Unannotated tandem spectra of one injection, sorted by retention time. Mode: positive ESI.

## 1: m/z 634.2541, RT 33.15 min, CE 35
587.5634 999
588.1856 180
616.6972 132
457.3611 103
484.1115 69
501.5333 64
546.7578 53
589.4411 51
565.3085 44
536.2558 43
586.5654 41
479.1107 37
570.4447 37
590.5099 35

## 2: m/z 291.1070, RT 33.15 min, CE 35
273.1256 999
230.9654 707
272.0799 607
127.0388 364
168.0591 328
126.0940 278
204.1550 165
83.9661 154
168.9881 147
205.1053 103
263.1487 95
189.0001 95
228.0408 94
229.2084 89

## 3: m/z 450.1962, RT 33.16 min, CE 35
234.8976 999
145.0003 998
217.1344 987
252.7141 467
162.8204 430
301.0525 412
295.1209 368
265.1088 340
432.9366 306
258.7597 291
204.9447 286
247.1238 173
175.0506 130
270.9766 129

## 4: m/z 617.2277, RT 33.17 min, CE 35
441.3293 999
570.3632 921
470.3646 918
598.4196 911
454.4822 814
567.2090 653
599.5927 595
579.7492 554
529.7867 497
439.7896 476
460.9622 453
518.5397 452
594.8657 430
524.9231 425

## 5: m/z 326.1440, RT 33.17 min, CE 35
290.9478 999
230.9729 208
290.2626 159
273.0166 157
249.1218 102

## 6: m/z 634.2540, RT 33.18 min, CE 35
587.7884 999
616.4322 219
615.3257 141
567.9603 75
501.8355 62
472.3468 48
547.0082 44
624.3714 41
535.0226 40
533.9920 38
263.2715 35
517.4926 34
469.1597 34
588.7214 31

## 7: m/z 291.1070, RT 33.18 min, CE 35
273.0657 999
231.0383 708
272.1166 565
126.9704 367
126.0333 232
167.9802 213
263.2555 165
169.0779 142
189.0875 141
247.1510 139
203.9652 134
244.9965 130
83.9380 125
281.9701 110

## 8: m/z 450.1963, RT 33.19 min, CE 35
235.0055 999
217.0807 951
145.0336 827
300.9268 608
162.9607 370
295.0999 310
258.7927 267
265.1129 257
247.1040 228
204.9737 221
433.1301 211
432.4098 186
175.0898 164
187.0637 157

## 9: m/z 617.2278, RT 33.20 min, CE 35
581.3749 999
598.2435 983
400.8671 929
358.2408 663
439.4880 632
440.4507 615
488.3257 610
584.5330 553
455.1551 515
552.4630 506
245.2180 472
480.9913 450
599.3425 429
537.4460 403

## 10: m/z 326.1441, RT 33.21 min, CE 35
290.8700 999
230.9351 199
273.0591 148
249.0399 108
104.9733 34

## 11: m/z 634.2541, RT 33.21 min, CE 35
587.7855 999
616.4599 351
501.8500 289
615.4161 261
568.0518 214
536.8287 135
472.2590 131
589.4222 105
469.5386 86
617.3066 86
591.0002 82
417.6746 76
458.2401 74
483.8619 74

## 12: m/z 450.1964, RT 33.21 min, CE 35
217.1094 999
145.0736 983
234.8856 943
301.0157 521
432.8096 403
162.8316 388
252.7167 355
265.0405 319
295.1272 285
205.0158 269
247.1299 243
258.8910 204
228.9752 128
175.0721 127

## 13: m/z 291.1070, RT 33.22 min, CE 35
273.1786 999
272.2086 890
231.0726 804
168.0900 461
126.9722 455
169.0675 369
125.9630 324
204.0934 206
228.1104 188
84.0034 184
188.9622 154
263.2208 126
211.9333 120
262.2745 110

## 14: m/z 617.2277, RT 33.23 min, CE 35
440.2788 999
573.5568 645
599.2165 627
441.3613 529
469.1486 431
583.9737 375
481.3470 361
547.9702 344
524.5934 335
572.4382 307
460.0388 267
527.7395 262
472.3220 256
598.3595 251

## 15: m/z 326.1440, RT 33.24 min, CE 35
291.0872 999
230.9068 261
272.9712 193
248.8381 153
104.9923 37

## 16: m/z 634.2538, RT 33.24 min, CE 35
587.9512 999
567.8803 432
617.5903 185
616.1819 130
502.2999 113
518.4404 108
589.4158 89
513.0855 84
236.2337 69
472.3016 64
615.2423 59
510.0894 58
610.5704 58
531.3708 56

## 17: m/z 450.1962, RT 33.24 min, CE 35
217.1171 999
145.0748 964
235.0958 859
300.8909 621
162.8357 421
432.9258 398
295.0584 376
265.1006 345
205.1075 275
247.0765 210
258.8627 195
253.0241 182
229.0967 155
270.8920 137

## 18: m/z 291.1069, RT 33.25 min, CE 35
273.1654 999
231.0942 775
272.1544 621
126.8935 441
167.9808 331
204.0939 219
169.0222 205
245.0946 199
126.0067 182
247.0920 179
84.0134 169
189.0436 163
85.0430 129
261.2227 128

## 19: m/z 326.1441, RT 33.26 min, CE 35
290.8691 999
230.9526 201
273.0015 148
249.0777 108
104.9408 33

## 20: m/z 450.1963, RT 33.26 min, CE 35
145.0487 999
217.1100 887
234.8834 881
300.9564 440
295.0012 397
162.8734 358
252.8177 319
432.9183 300
258.7695 240
205.0063 215
265.1696 210
175.0698 140
246.9979 138
228.9899 118

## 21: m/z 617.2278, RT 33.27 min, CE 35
599.4855 999
598.6003 343
607.6235 258
542.0105 249
413.2717 249
571.9865 243
508.7084 224
472.9713 212
440.5303 208
518.1424 188
541.3170 180
554.9675 174
594.8946 158
439.7251 150

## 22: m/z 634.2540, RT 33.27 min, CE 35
587.7610 999
616.5159 363
502.4102 257
567.9097 233
501.3433 226
345.9967 194
615.6472 186
495.9590 137
386.2181 132
608.1755 128
462.2643 122
598.1824 121
339.3003 117
458.3273 106

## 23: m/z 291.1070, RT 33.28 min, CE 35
273.0908 999
230.9170 536
272.2461 519
245.0931 270
126.9878 208
169.0610 197
125.9874 159
263.2641 136
204.1922 130
229.1347 101
168.0434 99
261.8128 93
83.9739 92
249.0826 90

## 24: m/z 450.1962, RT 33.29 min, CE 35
145.0681 999
217.0471 887
234.9755 857
301.0543 429
252.7362 423
432.8586 307
265.1464 290
162.8730 281
295.1041 271
258.8310 243
204.9561 200
246.9791 200
270.9874 145
229.1043 132

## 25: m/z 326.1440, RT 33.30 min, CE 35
290.8828 999
230.9115 185
272.9910 141
248.9229 135
269.2721 37
105.0075 30

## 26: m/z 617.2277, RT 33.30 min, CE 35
598.4319 999
599.4728 619
544.4763 347
401.3743 297
421.2299 267
440.5316 225
484.1256 188
441.3057 185
449.8888 170
204.9733 167
485.2141 162
320.3957 129
352.3168 129
501.5373 126

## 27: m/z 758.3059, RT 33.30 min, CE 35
501.3971 999
741.0600 956
633.5237 586
449.1769 528
582.4813 518
586.5931 479
470.4292 471
280.9969 458
714.7408 457
464.0612 377
381.0319 343
274.7699 299
712.3867 294
476.0246 293

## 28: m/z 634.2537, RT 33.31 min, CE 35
587.8842 999
589.1076 270
487.8740 147
417.7385 116
568.1635 116
615.6693 108
617.4490 101
448.4855 98
471.0337 95
457.6660 82
553.1756 82
572.5473 79
422.2061 69
549.1733 65

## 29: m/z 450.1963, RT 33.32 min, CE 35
217.1389 999
144.9788 931
235.0802 827
300.8599 584
252.7800 414
265.0665 331
295.0471 323
163.0579 277
432.9263 270
258.8193 253
205.0209 234
247.1277 215
270.9612 163
175.0745 152

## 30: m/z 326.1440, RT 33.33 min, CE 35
290.9370 999
230.9672 221
273.0538 178
290.2937 135
249.0958 94
269.1955 69
104.9769 37

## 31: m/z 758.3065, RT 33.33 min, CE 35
740.2985 999
722.4525 737
355.3138 661
717.3505 582
298.0352 488
281.2862 356
311.3891 353
721.8187 317
696.5632 296
558.7205 289
700.4109 284
496.5494 277
663.9429 277
692.1048 272

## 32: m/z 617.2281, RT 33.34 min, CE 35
598.3907 999
555.7993 489
599.4841 470
455.2605 453
518.0033 417
440.3093 415
452.4810 376
574.8311 369
441.2735 278
562.8356 224
439.5392 214
527.0678 204
550.1725 191
454.2236 175

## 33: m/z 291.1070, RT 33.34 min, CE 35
273.1718 999
272.1192 532
231.1289 206
125.9601 137
245.1093 121
126.9895 115
168.9762 104
260.9112 94
204.1676 82
247.0669 80
224.7535 78
263.0533 74
187.0213 59
250.0232 59

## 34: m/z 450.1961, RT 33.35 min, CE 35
217.0950 999
234.9786 977
145.0368 894
300.8049 457
163.0200 356
295.0780 332
265.0548 310
258.8612 278
432.8849 247
247.0964 224
252.2574 218
205.0093 215
252.9368 181
187.0510 126

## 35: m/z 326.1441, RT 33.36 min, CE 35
290.8513 999
230.9409 183
273.0683 155
269.1847 118
248.8557 106
268.1452 42
104.9918 30

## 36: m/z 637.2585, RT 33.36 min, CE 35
205.0826 999
188.0151 477
619.3458 61
474.2176 43
327.2397 43
618.3294 33

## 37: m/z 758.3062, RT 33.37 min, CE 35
740.2905 999
682.7719 400
718.4417 233
501.4424 214
571.1578 209
736.0451 192
560.0715 181
443.3071 158
596.4374 145
411.6636 127
580.0787 120
458.0643 119
539.0781 118
644.0944 118

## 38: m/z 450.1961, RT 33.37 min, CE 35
234.8976 999
144.9820 969
217.0876 849
300.9058 644
432.8829 417
295.0146 363
162.8433 340
258.9235 249
265.0046 221
270.8416 201
204.9387 195
247.0500 140
229.1303 135
218.0472 129

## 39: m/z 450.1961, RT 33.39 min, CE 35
217.0481 999
145.0820 988
235.0265 910
300.8765 685
294.8822 390
432.9230 340
162.9439 321
265.1038 303
252.7173 288
258.8008 247
204.9823 225
247.0088 178
270.9895 161
229.1155 142

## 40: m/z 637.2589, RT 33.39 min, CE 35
205.0086 999
188.0699 440
619.2607 58
474.3188 58
618.2636 41

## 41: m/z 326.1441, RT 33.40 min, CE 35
290.8723 999
269.1447 337
230.9080 188
273.1149 144
248.9026 130
268.2993 93
105.0131 34
270.2239 32

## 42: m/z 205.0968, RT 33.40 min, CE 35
187.9946 999

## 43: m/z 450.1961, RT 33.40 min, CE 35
234.8607 999
145.0147 780
217.0823 779
300.8660 546
162.9000 406
294.9460 378
218.1400 333
433.3086 331
252.7636 329
235.9859 312
258.7688 278
264.9957 258
204.9477 242
146.1083 236

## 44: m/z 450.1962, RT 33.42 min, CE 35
144.9886 999
234.9307 903
217.0335 884
300.9476 520
432.7544 418
162.9332 386
294.9877 377
252.8641 333
270.8739 226
204.9946 218
258.8970 215
265.0030 203
247.0744 201
167.1279 164

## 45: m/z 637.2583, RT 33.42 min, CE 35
205.0427 999
188.1085 474
619.1729 62
474.3634 40
504.3690 36
591.4369 34

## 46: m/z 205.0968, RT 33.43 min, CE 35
188.0274 999

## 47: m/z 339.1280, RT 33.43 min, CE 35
321.0578 999
231.0539 412
320.1624 303
302.9232 261
177.0968 196
248.9291 102
159.0376 55
181.9677 48
200.9254 48
322.1082 45
126.9977 44
245.2583 35
292.9639 30

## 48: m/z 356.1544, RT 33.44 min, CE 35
338.9890 999
320.9927 876
230.9585 499
303.0782 410
320.2787 218
338.1175 145
302.3323 99
249.0405 87
337.1393 70
213.0387 58
126.9474 36

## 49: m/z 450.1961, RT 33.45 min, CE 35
234.9692 999
217.0098 959
145.0639 943
300.8987 643
167.0327 592
432.8779 490
252.8393 350
162.8895 315
265.1004 298
295.1012 291
205.0366 268
247.0836 257
258.9255 230
432.1905 186

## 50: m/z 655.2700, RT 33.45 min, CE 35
205.0311 999
188.0532 390
397.0922 192
414.9622 93
637.3218 72
379.0406 63
636.3859 32

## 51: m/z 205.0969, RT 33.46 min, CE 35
188.0419 999

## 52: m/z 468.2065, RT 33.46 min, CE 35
450.6812 999
415.0384 391
306.2463 211
432.3348 205
368.1078 198
397.1021 182
206.0902 143
433.0171 133
449.3446 124
288.2184 95
450.0260 85
220.2299 81
414.2969 75
167.1507 49

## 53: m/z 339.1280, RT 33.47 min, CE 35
321.1043 999
230.9925 570
320.3821 542
303.0614 381
177.0662 188
248.9976 115
330.3257 113
301.9643 109
162.9900 80
292.2688 76
295.2552 76
293.1134 70
279.0241 67
182.1106 67

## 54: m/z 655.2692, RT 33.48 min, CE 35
205.0235 999
188.0962 416
397.0565 214
415.1428 115
379.1505 53
414.4570 41
432.9009 33

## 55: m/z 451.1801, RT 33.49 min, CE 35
167.0119 999
234.9492 853
144.9784 797
217.0282 727
300.8665 530
433.1872 390
294.8900 327
252.8775 283
432.3509 256
168.0013 214
163.0099 214
270.8282 208
288.1359 201
236.1054 197

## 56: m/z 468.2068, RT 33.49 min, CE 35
450.3911 999
415.0707 637
451.0178 619
432.9245 418
306.0381 235
449.3922 222
432.1699 207
397.2644 206
414.3442 196
205.9436 193
368.0759 152
166.9818 101
220.1652 92
248.8869 85

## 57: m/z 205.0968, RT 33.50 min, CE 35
188.0000 999

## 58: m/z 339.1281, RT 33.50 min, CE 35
321.1957 999
231.0596 761
303.0695 313
177.0980 263
248.9033 177
293.0291 164
310.9842 119
294.2615 99
292.0441 95
330.3027 79
258.0845 52
290.2245 52
298.1339 51
251.1779 51

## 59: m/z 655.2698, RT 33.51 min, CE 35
205.0360 999
188.0859 423
397.0355 190
414.9903 126
379.1229 47
248.9695 44
231.0848 34
276.9706 31

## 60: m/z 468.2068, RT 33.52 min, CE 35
450.7178 999
415.0714 337
432.7526 258
397.0130 160
449.2532 141
368.1327 99
414.3291 94
206.0554 87
306.1979 86
167.0880 43
449.8582 39
432.0901 36
220.1863 31

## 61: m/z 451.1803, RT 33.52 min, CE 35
167.0396 999
145.0310 378
217.0421 363
433.1513 345
234.9566 326
301.0312 264
168.0499 263
432.3132 228
288.0594 200
270.9126 174
218.1453 141
289.1356 129
258.9420 114
235.9974 108

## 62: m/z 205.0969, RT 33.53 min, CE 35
188.0164 999

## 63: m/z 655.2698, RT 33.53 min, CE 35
205.0752 999
188.0955 359
397.0925 178
414.9086 153
379.1471 60
276.9586 41
433.0822 40

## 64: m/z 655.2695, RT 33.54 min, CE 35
205.1304 999
188.0855 431
397.1740 192
415.0833 149
379.1748 55
276.9429 39

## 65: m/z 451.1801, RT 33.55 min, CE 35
167.0935 999
433.1933 451
288.1164 298
144.9162 293
270.7708 288
168.0799 276
217.0934 264
300.9085 238
235.0343 234
289.1964 197
432.0411 173
414.9355 170
258.7078 130
162.9317 117

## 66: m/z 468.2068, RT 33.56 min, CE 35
450.7862 999
414.9784 496
450.1189 261
432.9847 231
397.1609 209
432.2657 153
449.3551 130
206.0638 99
368.1722 90
413.9916 71
167.0288 68
306.0561 59
378.9852 51
431.1161 44

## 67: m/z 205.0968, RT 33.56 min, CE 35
188.0184 999

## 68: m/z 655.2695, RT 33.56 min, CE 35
205.0925 999
188.1091 376
397.1599 170
414.9418 152
379.1735 64
248.9118 36
432.8041 31

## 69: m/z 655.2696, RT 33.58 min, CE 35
205.0353 999
188.1161 448
397.0944 150
415.0355 127
379.1310 72
276.8937 40
432.9980 35
231.0239 31

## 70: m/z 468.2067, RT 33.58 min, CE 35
450.2331 999
450.8943 834
415.0156 766
432.9543 450
397.1203 318
432.1576 135
368.2382 121
167.0517 121
449.1763 117
206.0571 97
306.2089 97
414.3177 78
379.0799 63
249.0218 59

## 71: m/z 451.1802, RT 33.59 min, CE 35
166.9945 999
433.1641 386
217.0450 278
288.0982 257
235.0198 229
289.0761 225
145.0252 215
432.2875 205
271.0620 186
415.0969 179
168.0829 175
301.0273 162
287.1866 128
229.1452 119

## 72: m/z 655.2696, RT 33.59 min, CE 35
205.0543 999
188.0684 340
397.0825 194
415.1337 163
379.0984 62
206.1287 42
277.0568 38
414.4913 33
249.0371 32
450.8262 32
432.9966 30

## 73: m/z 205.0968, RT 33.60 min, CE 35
187.9974 999

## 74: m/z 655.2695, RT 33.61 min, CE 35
205.0774 999
188.0738 428
397.2109 167
415.2802 130
379.1691 73
414.6521 49

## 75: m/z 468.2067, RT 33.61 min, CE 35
415.0240 999
432.7816 713
397.1563 350
449.2797 238
414.1342 162
167.0977 141
368.1292 135
206.1117 122
248.9679 105
431.2499 102
306.2256 68
432.0655 64
277.0699 61
425.2657 52

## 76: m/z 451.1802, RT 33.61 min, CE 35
167.0727 999
288.1007 546
432.1555 366
289.1713 329
433.0679 310
229.1411 242
287.1096 240
235.0549 233
270.9692 214
168.1970 164
405.1567 161
217.0285 159
253.2877 155
301.0495 155

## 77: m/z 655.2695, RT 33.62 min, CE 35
204.9815 999
188.0745 351
397.1027 214
415.0739 128
379.0747 47
248.9016 33
276.8800 32

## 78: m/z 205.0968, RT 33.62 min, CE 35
188.0225 999

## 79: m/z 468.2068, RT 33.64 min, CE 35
450.7433 999
414.9286 378
432.9198 234
397.1924 222
449.4678 157
432.2935 100
205.9461 57
368.1590 49
414.1732 48
167.0832 48
379.1082 41
248.9054 34

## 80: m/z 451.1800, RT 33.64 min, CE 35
167.0527 999
433.1539 650
289.1390 517
288.1729 485
432.3199 347
168.1140 332
229.2309 321
287.1448 315
234.9897 231
415.1854 215
405.0672 199
300.9833 174
217.0845 172
247.0084 148

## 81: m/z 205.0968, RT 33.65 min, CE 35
188.0303 999

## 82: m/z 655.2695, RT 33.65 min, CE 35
205.0097 999
188.1228 403
397.1891 202
414.9705 137
379.1011 55
277.0343 39
206.1139 37
231.0688 36
249.0016 36

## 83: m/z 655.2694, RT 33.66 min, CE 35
205.1101 999
188.1157 424
397.0404 183
415.0283 140
379.1411 57
277.0259 35
231.0091 30

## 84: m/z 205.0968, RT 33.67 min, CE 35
187.9984 999

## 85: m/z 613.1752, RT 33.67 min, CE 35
595.1624 999
577.1573 553
475.2020 92
559.4177 73
393.1623 50
437.3817 41
205.1243 36
457.1927 35

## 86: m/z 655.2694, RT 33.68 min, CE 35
205.0432 999
188.0349 343
397.0648 190
415.1366 139
379.1203 58
276.8755 33

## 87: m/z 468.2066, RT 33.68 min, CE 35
450.6651 999
415.0859 351
397.1207 235
414.4561 149
167.0054 50
379.0448 48
206.0221 37
395.9555 34
303.1539 34

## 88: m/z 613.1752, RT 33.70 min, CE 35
595.1693 999
577.2344 535
559.2731 97
475.2068 94
457.1797 37

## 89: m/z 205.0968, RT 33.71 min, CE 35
188.0355 999

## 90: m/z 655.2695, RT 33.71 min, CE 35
205.0429 999
188.0185 360
397.1921 192
415.0277 139
379.1510 59
277.0067 42
433.1266 40

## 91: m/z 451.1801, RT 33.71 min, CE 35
229.1745 999
167.0555 900
288.1582 774
433.1930 687
432.4524 633
289.0956 426
287.1013 380
246.1695 323
407.1490 304
415.0456 291
168.0850 263
366.2698 250
405.1056 239
247.1840 208

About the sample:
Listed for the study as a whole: Petroselinum crispum, blank sample
Mass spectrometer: LTQ-FT (Thermo Fisher Scientific)
This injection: treatment: cultivation shelf grown; cultivar: Paramount; tissue: shoot; organism: Petroselinum crispum
Title: LC-MS analysis of parsley
Accession: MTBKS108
